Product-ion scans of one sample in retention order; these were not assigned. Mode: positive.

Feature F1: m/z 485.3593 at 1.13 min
Peak m/z | Height (%)
:--- | :---
292.904 | 6
302.200 | 31
314.191 | 6
345.842 | 6
369.884 | 6
374.311 | 6
388.845 | 5
429.811 | 7
456.870 | 6
485.358 | 100

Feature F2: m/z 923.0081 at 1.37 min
Peak m/z | Height (%)
:--- | :---
229.924 | 19
247.942 | 17
254.977 | 20
321.931 | 30
337.938 | 14
441.971 | 11
451.958 | 13
453.944 | 16
454.958 | 13
474.940 | 17
563.961 | 17
565.963 | 18
657.970 | 33
677.978 | 88
679.005 | 16
789.987 | 94
790.998 | 18
808.007 | 13
838.599 | 16
923.021 | 100

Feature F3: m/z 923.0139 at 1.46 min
Peak m/z | Height (%)
:--- | :---
321.940 | 25
433.946 | 28
452.919 | 12
453.952 | 27
472.936 | 29
545.952 | 12
563.947 | 14
565.966 | 38
566.943 | 17
654.226 | 19
655.968 | 28
657.970 | 17
675.978 | 20
677.984 | 64
678.972 | 14
789.990 | 100
790.989 | 12
923.007 | 80

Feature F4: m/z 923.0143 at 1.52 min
Peak m/z | Height (%)
:--- | :---
250.915 | 30
258.928 | 15
321.921 | 24
337.933 | 16
413.919 | 18
451.957 | 11
453.926 | 14
454.922 | 23
545.941 | 15
565.964 | 32
566.951 | 13
677.971 | 52
678.947 | 16
742.015 | 15
789.985 | 74
824.607 | 19
923.003 | 100

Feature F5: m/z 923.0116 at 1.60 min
Peak m/z | Height (%)
:--- | :---
321.945 | 36
451.942 | 31
453.950 | 42
563.964 | 38
565.963 | 99
640.488 | 38
667.038 | 41
677.983 | 90
789.987 | 93
790.990 | 34
923.000 | 100

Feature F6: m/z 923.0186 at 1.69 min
Peak m/z | Height (%)
:--- | :---
320.922 | 16
321.929 | 20
331.968 | 16
453.961 | 15
543.950 | 32
545.949 | 19
565.975 | 51
666.727 | 21
677.982 | 91
789.988 | 68
791.000 | 19
923.014 | 100

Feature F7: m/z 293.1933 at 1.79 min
Peak m/z | Height (%)
:--- | :---
123.117 | 10
139.038 | 7
145.051 | 38
162.074 | 8
177.028 | 5
193.140 | 45
202.110 | 100
203.115 | 11
228.124 | 9
269.924 | 4
284.186 | 12

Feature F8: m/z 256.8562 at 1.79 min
Peak m/z | Height (%)
:--- | :---
123.118 | 32
124.120 | 8
127.042 | 7
128.113 | 18
145.050 | 45
146.055 | 9
162.082 | 17
164.115 | 6
184.095 | 4
184.171 | 12
190.970 | 6
193.146 | 20
202.111 | 100
203.113 | 9
222.152 | 8
228.124 | 4
234.941 | 7

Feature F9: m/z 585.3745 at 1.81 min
Peak m/z | Height (%)
:--- | :---
123.119 | 6
128.110 | 3
184.174 | 2
202.111 | 25
284.188 | 32
285.196 | 2
302.193 | 5
303.195 | 2
324.212 | 8
335.233 | 3
363.137 | 3
385.272 | 19
386.274 | 6
387.267 | 2
391.222 | 2
393.862 | 2
402.216 | 17
403.222 | 3
417.822 | 2
419.392 | 2
425.427 | 2
467.358 | 1
468.352 | 3
474.812 | 3
485.354 | 4
585.376 | 100

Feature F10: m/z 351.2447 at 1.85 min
Peak m/z | Height (%)
:--- | :---
123.116 | 18
143.096 | 8
145.052 | 19
162.072 | 5
193.141 | 92
202.109 | 100
203.115 | 10
223.827 | 6
227.143 | 5
228.128 | 6
232.172 | 6
234.176 | 16
243.157 | 11
270.910 | 5
283.901 | 4
284.188 | 31
285.184 | 18
290.185 | 5
302.198 | 39
303.202 | 11
309.902 | 5
314.713 | 5
324.219 | 21
325.220 | 9
327.223 | 4
334.730 | 21
335.233 | 15
343.713 | 5
345.238 | 18
346.230 | 5
348.233 | 7
349.182 | 11

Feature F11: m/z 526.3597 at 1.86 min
Peak m/z | Height (%)
:--- | :---
202.113 | 6
284.191 | 8
309.017 | 5
324.221 | 3
334.723 | 4
375.774 | 11
376.278 | 20
382.820 | 5
385.272 | 12
389.082 | 5
402.208 | 8
403.458 | 6
476.327 | 5
476.825 | 3
485.299 | 4
486.302 | 4
495.838 | 6
526.360 | 100

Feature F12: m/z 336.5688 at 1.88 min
Peak m/z | Height (%)
:--- | :---
123.119 | 10
124.120 | 6
126.056 | 5
145.052 | 48
171.127 | 8
193.142 | 35
194.145 | 8
202.109 | 100
203.112 | 17
208.813 | 10
227.130 | 8
228.116 | 6
233.115 | 8
234.177 | 12
243.143 | 7
258.898 | 7
270.084 | 8
276.898 | 11
278.904 | 7
284.185 | 14
285.198 | 7
302.205 | 17
303.203 | 8
312.715 | 7
312.923 | 7
314.735 | 13
324.219 | 38
325.219 | 9
327.226 | 9

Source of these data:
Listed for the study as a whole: unidentified soil organisms, unidentified plant colonizing microorganisms
Acquired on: micrOTOF-Q II
Study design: A tomato plant grown in a garden was swabbed with ethyl acetate soaked swabs at stems, branches, leaves and surrounding soil.
Preparation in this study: Swabs soaked in ethyl acetate used to sample plant surfaces and soil; extracts analysed by LC-MS on a micrOTOF-Q II.
Material: leaf swab
Extract: ethyl acetate
Study: Tomato Plant 3D Swabs with controls
Repository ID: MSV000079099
